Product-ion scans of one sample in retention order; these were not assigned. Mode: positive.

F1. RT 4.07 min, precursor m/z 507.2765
+++ > 30 %: 505.2763 / 505.2338 / 504.2598 / 463.2689 / 429.2620 / 334.2038 / 333.2040 / 331.1921 / 250.1515 / 133.0628.

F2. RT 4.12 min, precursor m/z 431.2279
+++ > 30 %: 413.2299 / 386.1986 / 385.1994 / 344.1965 / 303.1546. ++ 10–30 %: 361.2003 / 345.2011 / 307.1480 / 304.1614 / 169.0465.

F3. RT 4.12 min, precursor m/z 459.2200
+++ > 30 %: 457.2216 / 399.2041 / 387.2221 / 257.1105. ++ 10–30 %: 417.2157 / 401.2279 / 339.6516 / 333.2138 / 287.1797 / 175.0793.

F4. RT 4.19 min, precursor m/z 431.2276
+++ > 30 %: 385.1983 / 346.1669 / 345.1653 / 333.1652 / 304.1647 / 263.1236. ++ 10–30 %: 429.2596 / 414.2330 / 413.2292 / 156.0378.

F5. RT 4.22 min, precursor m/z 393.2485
+++ > 30 %: 391.2443 / 374.2379 / 373.2367 / 299.2033 / 293.1741 / 281.1872 / 203.1435 / 183.1111 / 171.1149 / 149.0231.

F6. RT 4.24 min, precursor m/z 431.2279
+++ > 30 %: 345.1674. ++ 10–30 %: 429.2607 / 413.2289 / 346.1709 / 333.1670 / 304.1645. + ≤ 10 %: 347.1714 / 305.1676 / 293.1373 / 264.1323.

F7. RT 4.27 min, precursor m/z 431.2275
+++ > 30 %: 413.2297 / 345.1672 / 304.1644 / 264.1341. ++ 10–30 %: 414.2315 / 346.1677 / 333.1671 / 321.1685 / 305.1329 / 263.1250.

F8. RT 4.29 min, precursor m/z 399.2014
+++ > 30 %: 397.1996 / 367.1035 / 355.1837 / 149.0962. ++ 10–30 %: 355.1257 / 333.1977 / 328.1349 / 280.0975 / 259.2024 / 144.0988.

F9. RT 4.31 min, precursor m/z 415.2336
+++ > 30 %: 413.2648 / 413.2356 / 413.1905 / 363.6826 / 315.1588 / 297.1498 / 281.1348 / 233.1143 / 159.1206 / 134.0717.

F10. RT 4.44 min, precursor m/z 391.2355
+++ > 30 %: 373.2385 / 149.0228. ++ 10–30 %: 325.1954 / 317.2142 / 299.2034 / 281.1890 / 263.1794 / 189.1296 / 151.1152 / 131.0878.

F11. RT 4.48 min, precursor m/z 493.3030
+++ > 30 %: 236.1495. ++ 10–30 %: 491.2787 / 478.3430 / 457.2229 / 413.2597 / 237.1525 / 172.0899 / 162.1119. + ≤ 10 %: 399.1787 / 142.0776.

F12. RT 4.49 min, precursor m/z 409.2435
+++ > 30 %: 321.1683 / 280.1631. ++ 10–30 %: 392.2499 / 391.2466 / 339.1920 / 281.1709 / 280.1276 / 239.0896 / 169.0439 / 125.0589.

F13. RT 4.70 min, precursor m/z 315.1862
+++ > 30 %: 313.2080 / 187.1114. ++ 10–30 %: 299.1992 / 279.2294 / 269.1950 / 227.1383 / 201.1194 / 188.1103 / 145.0609 / 128.0593.

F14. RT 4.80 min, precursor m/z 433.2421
+++ > 30 %: 345.1670 / 304.1654 / 263.1230 / 225.0742. ++ 10–30 %: 431.2698 / 431.2409 / 431.2000 / 415.2431 / 413.3059 / 226.0726.

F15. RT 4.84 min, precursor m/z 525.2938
+++ > 30 %: 497.3162 / 422.2820 / 284.1754. ++ 10–30 %: 498.3188 / 450.2741 / 310.1578 / 309.2062 / 199.0876 / 139.1117 / 125.1137.

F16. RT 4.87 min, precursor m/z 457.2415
+++ > 30 %: 411.2132. ++ 10–30 %: 441.2535 / 439.2436 / 413.2738 / 412.2150 / 409.1973 / 399.2144 / 330.1781 / 156.0421. + ≤ 10 %: 370.2068.

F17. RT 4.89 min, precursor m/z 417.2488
+++ > 30 %: 415.2429. ++ 10–30 %: 414.2642 / 399.2539 / 359.2168 / 357.1733 / 307.2054 / 264.0728 / 253.1566 / 204.0822 / 133.1029.

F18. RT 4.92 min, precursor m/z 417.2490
+++ > 30 %: 415.2122 / 342.2165 / 316.1621 / 313.2017 / 303.1873 / 291.7474 / 233.0775 / 219.0959 / 201.0375 / 99.0809.

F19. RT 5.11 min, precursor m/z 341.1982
+++ > 30 %: 339.1948 / 324.2064 / 323.1994. ++ 10–30 %: 283.2038 / 279.1763 / 255.1747 / 240.7387 / 233.1903 / 163.1322 / 133.0993.

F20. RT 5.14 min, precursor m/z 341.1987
+++ > 30 %: 339.1909 / 324.2023 / 323.1968. ++ 10–30 %: 325.2035 / 302.8231 / 234.1939 / 233.1859 / 216.1815 / 167.0947 / 159.1129.

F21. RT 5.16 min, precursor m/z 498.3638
+++ > 30 %: 480.3679 / 363.1867 / 236.1511 / 174.0247. ++ 10–30 %: 495.1862 / 378.2244 / 237.1530 / 217.1323 / 155.0746 / 106.0619.

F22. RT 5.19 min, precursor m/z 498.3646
+++ > 30 %: 236.1496. ++ 10–30 %: 480.3636 / 363.1895 / 307.1661 / 264.1316 / 237.1517 / 144.1062 / 123.0464 / 121.1026. + ≤ 10 %: 294.9451.

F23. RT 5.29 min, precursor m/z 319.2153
+++ > 30 %: 317.2068 / 301.2149 / 299.2068 / 281.1928 / 242.2841 / 203.1464 / 187.1094 / 167.0848 / 161.0925 / 143.0870.

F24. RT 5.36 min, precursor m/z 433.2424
+++ > 30 %: 265.1064 / 224.1008. ++ 10–30 %: 431.2820 / 416.2509 / 415.2485 / 306.1785 / 266.1096 / 253.1040 / 241.1055 / 169.0472.

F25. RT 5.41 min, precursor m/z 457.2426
+++ > 30 %: 440.2462 / 439.2432 / 251.0886 / 227.0889 / 210.0866. ++ 10–30 %: 441.2636 / 292.1620 / 291.1217 / 252.0950 / 156.0400.

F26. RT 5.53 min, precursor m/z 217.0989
+++ > 30 %: 205.0990 / 197.1040 / 197.0230 / 187.0760 / 179.0892 / 171.0827 / 153.0889 / 131.0858 / 131.0050 / 107.0874.

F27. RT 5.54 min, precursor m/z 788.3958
+++ > 30 %: 744.3940 / 405.2707 / 325.1072 / 300.0564 / 295.0273 / 278.9171 / 245.1657 / 227.9538 / 220.9413 / 133.9864.

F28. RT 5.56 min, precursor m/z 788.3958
+++ > 30 %: 767.7637 / 487.3066 / 401.2138 / 283.1006 / 278.8905 / 274.2009 / 256.2955 / 247.1392 / 223.1346 / 121.1005.

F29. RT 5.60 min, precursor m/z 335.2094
+++ > 30 %: 206.1293 / 135.0769. ++ 10–30 %: 333.2075 / 207.1322. + ≤ 10 %: 333.1665 / 294.2492 / 223.1324 / 220.1457 / 192.1035 / 136.0824.

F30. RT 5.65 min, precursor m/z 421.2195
+++ > 30 %: 419.2765 / 418.2637 / 386.2394 / 383.1869 / 373.2037 / 335.2095 / 255.1871 / 163.1117 / 135.0547 / 127.1454.

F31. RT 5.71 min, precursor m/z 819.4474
+++ > 30 %: 421.2341. ++ 10–30 %: 423.2469 / 422.2371. + ≤ 10 %: 745.1010 / 678.3437 / 433.3106 / 321.1461 / 233.1201 / 221.0562 / 137.0557.

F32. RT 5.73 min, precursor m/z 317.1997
+++ > 30 %: 315.2245 / 301.2189 / 171.1198. ++ 10–30 %: 315.1701 / 315.0970 / 315.0854 / 299.1800 / 256.8968 / 229.9613 / 179.1096.

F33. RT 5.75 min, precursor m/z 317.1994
+++ > 30 %: 315.2241. + ≤ 10 %: 315.1601 / 301.2133 / 271.2029 / 263.0970 / 259.0550 / 234.8799 / 209.1311 / 156.0750 / 111.0800.

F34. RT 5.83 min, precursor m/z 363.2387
+++ > 30 %: 361.2348. ++ 10–30 %: 349.2367 / 320.1400 / 301.1307 / 291.1486 / 255.1283. + ≤ 10 %: 361.1555 / 319.1431 / 243.1102 / 139.0484.

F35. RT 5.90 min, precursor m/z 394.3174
+++ > 30 %: 392.2874 / 391.3216 / 391.2770 / 362.2444 / 361.2361 / 318.2072 / 317.2110 / 249.1469 / 236.1313 / 235.1289.

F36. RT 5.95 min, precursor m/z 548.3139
+++ > 30 %: 546.3810 / 546.2717 / 545.3245 / 349.1734 / 321.1778 / 295.2250 / 249.1225. ++ 10–30 %: 545.2748 / 481.3316 / 421.2348.

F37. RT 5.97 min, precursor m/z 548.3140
+++ > 30 %: 349.1725 / 322.1762 / 321.1776. ++ 10–30 %: 476.2729 / 421.2331 / 365.2402 / 350.1756 / 339.1775 / 249.1177 / 166.0863.

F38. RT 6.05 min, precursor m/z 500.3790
+++ > 30 %: 236.1485. ++ 10–30 %: 482.3867 / 479.2990 / 389.2050 / 291.1291 / 277.1014 / 251.1185 / 226.9495 / 134.0852 / 122.0966.

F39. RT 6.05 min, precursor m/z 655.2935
+++ > 30 %: 597.3004 / 596.2903 / 595.2898 / 594.2917 / 552.2661 / 535.2763 / 317.2140 / 313.1086 / 291.1256 / 247.1042.

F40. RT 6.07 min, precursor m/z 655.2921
+++ > 30 %: 596.2957 / 595.2909 / 549.2488. ++ 10–30 %: 653.3640 / 628.2798 / 627.2879 / 609.2750 / 535.2685 / 526.2561 / 313.2706.

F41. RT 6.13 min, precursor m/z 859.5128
+++ > 30 %: 581.3748 / 481.1961 / 475.3770 / 466.5534 / 391.2308 / 318.1397 / 277.1378 / 263.1294 / 226.9508 / 95.0479.

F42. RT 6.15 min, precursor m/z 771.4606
+++ > 30 %: 685.4106 / 441.3013 / 434.2357 / 395.2130 / 383.2264 / 375.2504 / 365.2064 / 326.0009 / 298.9091 / 223.0790.

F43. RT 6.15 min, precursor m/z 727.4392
+++ > 30 %: 725.3886 / 657.3718 / 609.3976 / 591.3701 / 437.2892 / 420.2131 / 382.1052 / 321.1216 / 305.1832 / 76.9334.

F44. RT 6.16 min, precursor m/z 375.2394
+++ > 30 %: 373.2328 / 346.7341 / 346.2303 / 251.2353 / 233.1509 / 192.1065 / 183.1196 / 174.0722 / 164.1226 / 142.0694.

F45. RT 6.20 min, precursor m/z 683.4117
+++ > 30 %: 680.3518 / 667.2794 / 581.2720 / 568.8798 / 359.2209 / 323.2003 / 301.1357 / 249.1606 / 247.1980 / 161.0646.

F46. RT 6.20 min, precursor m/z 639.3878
+++ > 30 %: 636.4213 / 519.2777 / 477.3576 / 433.3317 / 363.2465 / 362.2379 / 361.2342 / 359.2104 / 301.1404 / 287.1610.

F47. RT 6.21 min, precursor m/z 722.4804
+++ > 30 %: 664.3702 / 414.2777 / 355.2683 / 333.1997 / 293.2415 / 291.2310 / 240.9332 / 205.1214 / 165.1030 / 135.1172.

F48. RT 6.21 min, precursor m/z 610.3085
+++ > 30 %: 333.2031 / 331.2254 / 301.1410 / 287.1611. ++ 10–30 %: 335.1968 / 316.1960 / 315.1946 / 302.1494 / 288.1665 / 286.1448.

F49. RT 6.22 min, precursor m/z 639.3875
+++ > 30 %: 637.3670 / 453.2505 / 363.2097 / 360.1841 / 333.2052 / 301.1414 / 207.1185 / 206.1030 / 159.1131 / 139.0739.

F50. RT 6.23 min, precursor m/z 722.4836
+++ > 30 %: 720.4449 / 579.3419 / 541.2557 / 441.2827 / 419.2139 / 377.2266 / 333.1967 / 177.0545 / 165.0927 / 147.1199.

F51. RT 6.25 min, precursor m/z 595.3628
+++ > 30 %: 518.0042 / 515.3261 / 466.1794 / 399.1830 / 378.1626 / 315.1901 / 243.1346 / 214.1224 / 171.0812 / 113.0520.

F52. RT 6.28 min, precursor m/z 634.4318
+++ > 30 %: 617.4197 / 425.1512 / 244.0539 / 229.8289 / 219.0898 / 189.1031 / 185.0934 / 163.1099 / 157.0586 / 149.0938.

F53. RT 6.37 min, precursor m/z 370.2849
+++ > 30 %: 227.1269. ++ 10–30 %: 228.1287. + ≤ 10 %: 275.2719 / 245.1461 / 209.1212 / 147.0810 / 133.0935 / 133.0683 / 122.0722 / 121.0613.

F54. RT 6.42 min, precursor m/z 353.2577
+++ > 30 %: 227.1268 / 165.0897. ++ 10–30 %: 228.1335 / 133.0857 / 121.0655 / 93.0702. + ≤ 10 %: 183.0973 / 127.1470 / 122.0715 / 91.0569.

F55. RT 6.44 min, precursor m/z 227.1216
+++ > 30 %: 165.0919 / 121.0647. ++ 10–30 %: 214.1204 / 166.2046. + ≤ 10 %: 223.1262 / 215.1214 / 205.1501 / 183.1089 / 133.0877 / 119.0830.

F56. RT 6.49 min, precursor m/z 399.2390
+++ > 30 %: 397.2935 / 397.2320 / 397.1917 / 331.2240 / 298.1761 / 271.1501 / 209.1208 / 208.1191 / 205.1183 / 165.0909.

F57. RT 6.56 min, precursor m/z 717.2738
+++ > 30 %: 714.3633 / 658.2809 / 657.2755 / 494.2567 / 493.2546 / 413.2648 / 376.2558 / 375.2490 / 210.1194 / 209.1227.

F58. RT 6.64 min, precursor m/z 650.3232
+++ > 30 %: 647.3457 / 481.8458 / 433.2256 / 391.2025 / 375.2481 / 369.1409 / 343.2226 / 270.3163 / 226.9481 / 170.0412.

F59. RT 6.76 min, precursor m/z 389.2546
+++ > 30 %: 387.2398 / 386.1843 / 311.0759 / 262.2162 / 249.2042 / 203.0342 / 153.0637 / 150.0258 / 149.0252 / 127.0361.

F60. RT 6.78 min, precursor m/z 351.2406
+++ > 30 %: 349.1789 / 333.8220 / 292.6922 / 288.0732 / 277.2198 / 249.1411 / 232.1362 / 175.1287 / 145.0148 / 135.1192.

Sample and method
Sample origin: Cyanobacteria
Acquired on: maXis
Preparation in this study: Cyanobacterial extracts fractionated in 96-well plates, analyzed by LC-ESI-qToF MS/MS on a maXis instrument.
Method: LC-ESI-qToF MS/MS, maXis
Dataset: Cyanobacteria
